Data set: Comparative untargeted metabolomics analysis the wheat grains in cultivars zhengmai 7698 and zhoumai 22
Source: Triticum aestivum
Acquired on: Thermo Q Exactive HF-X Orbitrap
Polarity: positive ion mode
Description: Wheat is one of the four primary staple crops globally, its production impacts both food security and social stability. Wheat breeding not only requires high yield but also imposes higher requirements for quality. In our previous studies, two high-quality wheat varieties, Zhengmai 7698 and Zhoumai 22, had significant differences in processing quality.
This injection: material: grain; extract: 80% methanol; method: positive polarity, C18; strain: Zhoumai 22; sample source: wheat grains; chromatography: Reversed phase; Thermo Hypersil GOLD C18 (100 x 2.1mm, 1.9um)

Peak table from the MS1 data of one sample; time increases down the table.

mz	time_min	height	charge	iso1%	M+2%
423.259	9.45	1.4e7	1	38	-
587.901	9.45	1.1e7	-	-	-
393.229	9.45	9.9e6	-	-	-
465.333	9.45	8.7e6	-	-	-
801.540	9.45	7.3e6	1	38	-
349.283	9.45	7.2e6	-	-	-
1013.601	9.45	6.9e6	-	-	-
521.141	9.45	5.4e6	-	-	-
443.351	9.45	4.7e6	-	-	-
317.206	9.45	2.4e7	-	-	-
575.503	9.45	1.4e7	-	-	-
399.249	9.45	1.1e7	1	30	-
221.633	9.45	8.3e6	-	-	-
529.206	9.45	7.8e6	-	-	-
295.224	9.45	6.7e6	-	-	-
731.541	9.45	4.9e6	-	-	-
527.158	9.45	3.8e6	-	-	-
671.455	9.46	2.6e7	1	48	11
716.522	9.46	2.0e7	1	42	14
393.241	9.46	1.8e7	1	28	18
793.506	9.46	1.1e7	1	42	-
378.333	9.46	1.1e7	-	-	-
655.491	9.46	1.0e7	1	42	-
378.246	9.46	9.4e6	-	-	-
135.117	9.46	7.8e6	-	-	-
375.320	9.46	5.5e6	-	-	-
435.224	9.46	5.0e6	-	-	-
543.408	9.46	4.5e6	-	-	-
411.203	9.46	4.3e6	-	-	-
778.536	9.46	3.9e6	-	-	-
459.171	9.47	2.2e7	1	18	-
367.284	9.47	2.2e7	1	22	-
279.232	9.47	2.1e7	-	-	-
496.360	9.47	1.4e7	-	-	-
474.378	9.47	1.4e7	1	27	-
623.403	9.47	1.0e7	1	31	-
265.252	9.47	8.2e6	1	21	-
469.081	9.47	7.4e6	-	-	-
588.402	9.47	7.2e6	2	73	-
691.389	9.47	6.5e6	1	42	-
587.549	9.47	6.4e6	1	46	-
376.810	9.47	6.3e6	-	-	-
366.269	9.47	5.7e6	-	-	-
621.440	9.47	5.5e6	-	-	-
500.128	9.47	5.2e6	-	-	-
685.376	9.47	4.9e6	-	-	-
273.180	9.47	4.8e6	-	-	-
369.300	9.47	4.6e6	-	-	-
739.444	9.47	4.4e6	-	-	-
433.344	9.47	4.2e6	-	-	-
595.146	9.47	4.1e6	-	-	-
663.133	9.47	4.0e6	-	-	-
251.237	9.47	3.9e6	-	-	-
391.183	9.48	2.4e7	1	20	-
808.573	9.48	1.3e7	-	-	-
507.225	9.48	9.5e6	1	28	-
349.205	9.48	8.4e6	-	-	-
576.507	9.48	6.6e6	-	-	-
366.770	9.48	5.9e6	-	-	-
409.162	9.48	5.2e6	-	-	-
1104.758	9.48	5.0e6	1	68	54
363.287	9.48	4.9e6	-	-	-
502.328	9.48	4.4e6	-	-	-
301.202	9.48	4.3e6	-	-	-
885.715	9.48	4.3e6	1	60	-
687.480	9.48	4.1e6	-	-	-
364.281	9.48	4.1e6	-	-	-
469.328	9.49	4.5e6	-	-	-
1014.605	9.49	4.0e6	-	-	-
437.193	9.50	5.6e6	-	-	-
613.407	9.50	4.5e6	-	-	-
738.504	9.51	2.1e7	1	48	-
597.413	9.51	6.8e6	1	33	-
385.165	9.51	4.9e6	-	-	-
427.316	9.51	4.8e6	-	-	-
351.286	9.51	3.8e6	-	-	-
524.272	9.52	9.3e6	-	-	-
300.290	9.52	8.5e6	-	-	-
745.479	9.52	6.1e6	1	54	-
917.720	9.52	5.0e6	1	74	-
411.768	9.52	4.0e6	-	-	-
480.308	9.53	2.1e7	1	28	-
405.334	9.53	1.1e7	1	29	-
403.283	9.53	8.1e6	-	-	-
643.527	9.53	7.2e6	-	-	-
483.308	9.53	6.9e6	-	-	-
349.272	9.54	6.2e6	-	-	-
866.523	9.54	4.8e6	-	-	-
111.021	9.54	4.7e6	-	-	-
410.762	9.55	1.2e7	2	42	-
181.038	9.55	8.5e6	-	-	-
419.313	9.55	6.6e6	1	25	-
485.264	9.55	5.8e6	-	-	-
280.655	9.55	5.1e6	-	-	-
865.529	9.55	4.9e6	-	-	-
339.289	9.55	4.9e6	-	-	-
104.107	9.56	2.3e7	-	-	-
612.325	9.56	9.8e6	1	29	-
421.329	9.56	8.0e6	1	27	-
444.785	9.56	7.4e6	2	33	-
350.266	9.56	5.1e6	-	-	-
133.002	9.56	3.8e6	-	-	-
529.251	9.57	1.0e7	1	29	-
1299.884	9.57	8.9e6	1	85	57
437.205	9.57	7.7e6	-	-	-
540.304	9.57	3.9e6	-	-	-
335.256	9.57	3.8e6	-	-	-
654.297	9.58	2.3e7	1	36	-
276.652	9.58	2.0e7	2	25	-
534.296	9.58	1.9e7	1	22	-
507.269	9.58	1.4e7	1	22	-
283.660	9.58	1.2e7	2	28	-
518.822	9.58	6.9e6	-	-	-
661.436	9.58	6.1e6	2	82	-
1458.934	9.58	5.9e6	1	112	55
658.428	9.58	5.5e6	-	-	-
1017.687	9.58	4.5e6	-	-	-
576.280	9.58	4.3e6	-	-	-
564.315	9.58	4.3e6	-	-	-
407.275	9.58	4.2e6	-	-	-
909.102	9.58	4.1e6	2	108	-
401.266	9.59	2.6e7	1	25	-
526.304	9.59	2.0e7	2	62	-
602.274	9.59	1.8e7	1	31	-
1081.642	9.59	1.6e7	1	61	-
765.987	9.59	9.3e6	2	93	-
796.546	9.59	7.4e6	1	57	-
762.979	9.59	6.8e6	2	82	-
716.267	9.59	6.7e6	-	-	-
557.501	9.59	6.5e6	1	38	-
1149.628	9.59	5.8e6	-	-	-
799.981	9.59	5.0e6	2	89	-
507.324	9.59	4.4e6	2	77	-
583.300	9.59	3.7e6	-	-	-
104.107	9.60	2.5e7	-	-	-
402.298	9.60	1.9e7	1	36	-
722.284	9.60	1.6e7	-	-	-
380.316	9.60	5.6e6	-	-	-
737.953	9.60	5.5e6	2	82	-
278.269	9.61	1.0e7	-	-	-
365.266	9.61	8.8e6	-	-	-
790.271	9.61	8.0e6	-	-	-
1255.918	9.61	5.7e6	1	80	-
300.962	9.61	5.6e6	-	-	-
346.233	9.62	1.8e7	1	22	-
478.329	9.62	1.6e7	1	37	-
774.565	9.62	9.2e6	1	48	-
388.291	9.62	9.1e6	-	-	-
326.237	9.62	7.3e6	-	-	-
858.259	9.62	4.6e6	1	51	-
279.242	9.63	2.1e7	-	-	-
408.203	9.63	1.3e7	-	-	-
257.251	9.63	1.3e7	-	-	-
275.238	9.63	1.3e7	-	-	-
221.632	9.63	1.1e7	-	-	-
723.287	9.63	7.1e6	-	-	-
254.248	9.63	6.7e6	-	-	-
356.265	9.63	6.3e6	-	-	-
496.284	9.63	5.5e6	-	-	-
319.272	9.63	5.4e6	-	-	-
518.262	9.63	5.2e6	-	-	-
476.191	9.63	4.0e6	-	-	-
185.042	9.63	3.9e6	-	-	-
402.865	9.64	1.9e7	2	58	-
522.903	9.64	1.8e7	2	67	-
530.493	9.64	1.4e7	2	76	-
294.220	9.64	7.8e6	-	-	-
358.226	9.64	7.7e6	-	-	-
288.289	9.64	7.2e6	-	-	-
387.286	9.64	5.7e6	-	-	-
433.287	9.64	4.8e6	-	-	-
262.272	9.64	3.8e6	-	-	-
256.008	9.64	9.6e6	-	-	-
221.627	9.64	7.6e6	-	-	-
440.376	9.64	5.7e6	2	40	-
495.308	9.64	5.6e6	-	-	-
301.075	9.64	4.9e6	-	-	-
538.390	9.64	4.7e6	-	-	-
256.521	9.64	4.6e6	-	-	-
277.958	9.64	4.4e6	-	-	-
256.284	9.65	1.5e7	-	-	-
256.293	9.65	1.1e7	-	-	-
376.318	9.65	9.5e6	-	-	-
256.171	9.65	6.9e6	-	-	-
670.493	9.65	4.3e6	-	-	-
608.523	9.66	1.6e7	1	44	-
427.303	9.66	1.4e7	-	-	-
432.786	9.66	7.3e6	-	-	-
279.231	9.67	1.8e7	1	23	-
349.205	9.67	4.3e6	-	-	-
323.196	9.68	2.4e7	1	25	-
301.214	9.68	1.1e7	-	-	-
342.116	9.69	7.1e6	-	-	-
1031.587	9.69	5.6e6	1	69	-
299.196	9.70	2.4e7	-	-	-
413.266	9.70	7.1e6	-	-	-
183.063	9.70	6.3e6	-	-	-
325.205	9.71	1.3e7	-	-	-
107.064	9.71	1.2e7	-	-	-
413.324	9.71	1.1e7	-	-	-
259.245	9.71	8.9e6	-	-	-
958.646	9.71	7.7e6	1	55	-
367.183	9.71	7.5e6	1	26	-
485.360	9.71	6.6e6	1	35	-
221.129	9.71	4.2e6	-	-	-
471.345	9.71	3.9e6	-	-	-
385.178	9.71	3.9e6	-	-	-
979.574	9.71	3.7e6	-	-	-
490.287	9.72	2.0e7	2	63	-
410.762	9.72	1.1e7	2	42	-
158.964	9.72	1.1e7	-	-	-
163.013	9.72	9.7e6	-	-	-
393.297	9.72	8.8e6	-	-	-
107.067	9.72	8.7e6	-	-	-
780.550	9.72	7.7e6	-	-	-
107.176	9.72	7.0e6	-	-	-
134.997	9.72	6.8e6	-	-	-
917.720	9.72	6.7e6	1	53	-
435.171	9.72	6.6e6	-	-	-
215.126	9.72	5.3e6	-	-	-
107.178	9.72	4.6e6	-	-	-
911.730	9.72	3.9e6	-	-	-
482.298	9.72	3.9e6	2	56	-
599.503	9.73	1.3e7	-	-	-
369.298	9.73	8.6e6	1	23	-
220.935	9.73	7.8e6	-	-	-
181.038	9.73	7.3e6	-	-	-
647.558	9.73	7.0e6	-	-	-
791.481	9.73	6.8e6	1	46	-
397.292	9.73	6.2e6	-	-	-
589.428	9.73	5.4e6	1	37	-
463.318	9.73	4.7e6	1	43	-
294.939	9.73	4.1e6	-	-	-
356.909	9.73	3.9e6	-	-	-
766.536	9.73	3.8e6	-	-	-
326.305	9.74	2.6e7	1	22	-
592.499	9.74	1.3e7	1	21	-
457.350	9.74	1.1e7	-	-	-
851.549	9.74	8.2e6	1	46	-
479.313	9.74	6.6e6	1	30	-
135.033	9.74	5.6e6	-	-	-
133.003	9.74	4.6e6	-	-	-
256.079	9.74	4.6e6	-	-	-
103.007	9.74	4.4e6	-	-	-
424.897	9.74	3.7e6	-	-	-
643.527	9.75	9.5e6	1	39	22
430.914	9.75	8.5e6	-	-	-
501.376	9.75	8.5e6	-	-	-
445.271	9.75	6.5e6	1	36	-
560.521	9.75	6.1e6	-	-	-
587.548	9.75	6.0e6	-	-	-
429.373	9.75	5.0e6	-	-	-
347.195	9.75	4.2e6	-	-	-
469.365	9.76	2.7e7	1	32	-
288.922	9.76	1.4e7	-	-	-
868.532	9.76	6.8e6	1	55	-
545.402	9.76	6.6e6	-	-	-
498.901	9.76	5.6e6	-	-	-
569.381	9.76	4.5e6	-	-	-
300.199	9.76	4.4e6	-	-	-
325.271	9.76	4.4e6	-	-	-
351.230	9.77	1.6e7	1	21	-
617.267	9.77	1.5e7	1	29	-
373.211	9.77	1.1e7	-	-	-
359.247	9.77	5.4e6	-	-	-
685.255	9.77	5.0e6	-	-	-
398.258	9.77	4.1e6	-	-	-
566.888	9.77	3.9e6	-	-	-
595.285	9.78	2.0e7	1	30	-
437.219	9.78	9.6e6	-	-	-
399.260	9.78	9.5e6	-	-	-
271.263	9.78	9.1e6	-	-	-
362.926	9.78	8.3e6	-	-	-
483.224	9.78	8.0e6	-	-	-
375.248	9.78	7.6e6	-	-	-
348.311	9.78	7.0e6	-	-	-
369.241	9.78	7.0e6	-	-	-
489.242	9.78	6.8e6	-	-	-
505.206	9.78	6.7e6	-	-	-
363.287	9.78	5.4e6	-	-	-
458.353	9.78	3.9e6	-	-	-
350.257	9.79	2.0e7	-	-	-
490.894	9.79	2.0e7	2	76	-
416.313	9.79	1.2e7	-	-	-
239.237	9.79	8.2e6	-	-	-
612.325	9.79	8.1e6	-	-	-
445.793	9.79	6.6e6	-	-	-
325.755	9.80	2.3e7	2	48	-
696.508	9.80	2.2e7	1	50	-
683.544	9.80	1.6e7	-	-	-
327.221	9.80	9.9e6	-	-	-
1277.903	9.80	6.2e6	-	-	-
264.269	9.82	3.0e7	-	-	-
1043.704	9.82	2.2e7	1	51	-
167.143	9.82	1.8e7	-	-	-
1303.918	9.82	1.7e7	1	73	53
353.299	9.82	1.2e7	-	-	-
394.331	9.82	9.3e6	-	-	-
421.291	9.82	7.4e6	-	-	-
1018.691	9.82	7.4e6	-	-	-
421.307	9.82	5.4e6	-	-	-
466.893	9.82	2.4e7	-	-	-
305.243	9.82	2.2e7	-	-	-
221.633	9.82	2.1e7	-	-	-
111.081	9.82	1.8e7	-	-	-
109.065	9.82	1.6e7	-	-	-
485.264	9.82	1.2e7	-	-	-
165.164	9.82	9.8e6	-	-	-
137.132	9.82	8.6e6	-	-	-
140.888	9.82	5.7e6	-	-	-
353.392	9.82	5.3e6	-	-	-
723.160	9.83	2.3e7	1	63	-
195.175	9.83	2.2e7	-	-	-
209.190	9.83	2.0e7	-	-	-
107.086	9.83	1.8e7	-	-	-
181.159	9.83	1.7e7	-	-	-
140.885	9.83	7.7e6	-	-	-
504.345	9.83	6.6e6	-	-	-
283.301	9.84	2.9e7	-	-	-
109.101	9.84	2.8e7	-	-	-
574.536	9.84	2.4e7	2	98	-
139.112	9.84	2.1e7	-	-	-
305.285	9.84	2.0e7	-	-	-
584.029	9.84	1.2e7	-	-	-
151.148	9.84	1.2e7	-	-	-
399.326	9.84	1.2e7	-	-	-
631.527	9.84	1.1e7	-	-	-
564.605	9.84	1.1e7	-	-	-
105.070	9.84	9.2e6	-	-	-
320.226	9.84	8.5e6	-	-	-
283.371	9.84	7.9e6	-	-	-
497.324	9.84	7.7e6	-	-	-
281.985	9.84	2.6e7	-	-	-
303.932	9.84	2.1e7	-	-	-
153.127	9.84	2.0e7	-	-	-
769.498	9.84	1.0e7	-	-	-
1017.687	9.84	9.7e6	-	-	-
782.527	9.84	7.3e6	-	-	-
562.722	9.84	4.4e6	-	-	-
125.096	9.85	1.9e7	-	-	-
782.610	9.85	7.0e6	-	-	-
794.612	9.85	6.7e6	-	-	-
521.343	9.85	4.3e6	-	-	-
205.195	9.86	2.1e7	-	-	-
198.222	9.86	1.5e7	-	-	-
305.291	9.86	9.7e6	-	-	-
241.272	9.86	7.8e6	-	-	-
191.180	9.86	2.9e7	-	-	-
723.662	9.86	2.7e7	-	-	-
285.289	9.86	2.5e7	-	-	-
282.577	9.86	1.7e7	-	-	-
123.117	9.86	1.6e7	-	-	-
304.595	9.86	1.4e7	-	-	-
283.196	9.86	7.2e6	-	-	-
567.564	9.86	6.3e6	-	-	-
561.927	9.86	6.3e6	-	-	-
440.224	9.86	5.8e6	-	-	-
304.164	9.87	2.8e7	1	20	-
282.569	9.87	1.5e7	-	-	-
185.173	9.87	1.2e7	-	-	-
304.585	9.87	1.2e7	-	-	-
282.370	9.87	2.7e7	1	21	-
320.235	9.87	2.7e7	-	-	-
223.206	9.87	1.4e7	-	-	-
283.549	9.87	1.1e7	-	-	-
281.018	9.87	1.0e7	-	-	-
305.681	9.87	7.7e6	-	-	-
563.647	9.87	5.5e6	-	-	-
698.512	9.88	6.1e6	-	-	-
433.233	9.88	1.7e7	1	31	-
249.249	9.88	1.0e7	-	-	-
349.211	9.88	9.1e6	-	-	-
288.287	9.88	8.2e6	-	-	-
467.313	9.89	2.2e7	1	31	-
461.204	9.89	1.9e7	-	-	-
282.198	9.89	1.6e7	-	-	-
563.484	9.89	7.8e6	-	-	-
632.527	9.89	5.0e6	-	-	-
520.340	9.90	1.6e7	-	-	-
283.317	9.90	9.6e6	-	-	-
633.150	9.90	8.7e6	1	52	-
305.302	9.90	8.6e6	-	-	-
724.665	9.90	6.6e6	-	-	-
282.031	9.90	4.8e6	-	-	-
665.226	9.90	4.1e6	-	-	-
307.271	9.91	2.3e7	-	-	-
530.255	9.91	1.1e7	-	-	-
352.252	9.91	1.1e7	-	-	-
300.964	9.91	9.8e6	-	-	-
430.914	9.91	9.3e6	-	-	-
382.280	9.91	9.2e6	-	-	-
362.927	9.91	8.0e6	-	-	-
485.287	9.91	7.0e6	-	-	-
744.553	9.91	6.6e6	-	-	-
449.266	9.91	6.4e6	-	-	-
455.215	9.91	5.0e6	-	-	-
305.681	9.92	1.1e7	-	-	-
302.850	9.92	9.6e6	-	-	-
928.776	9.92	7.6e6	1	83	-
443.334	9.92	5.3e6	-	-	-
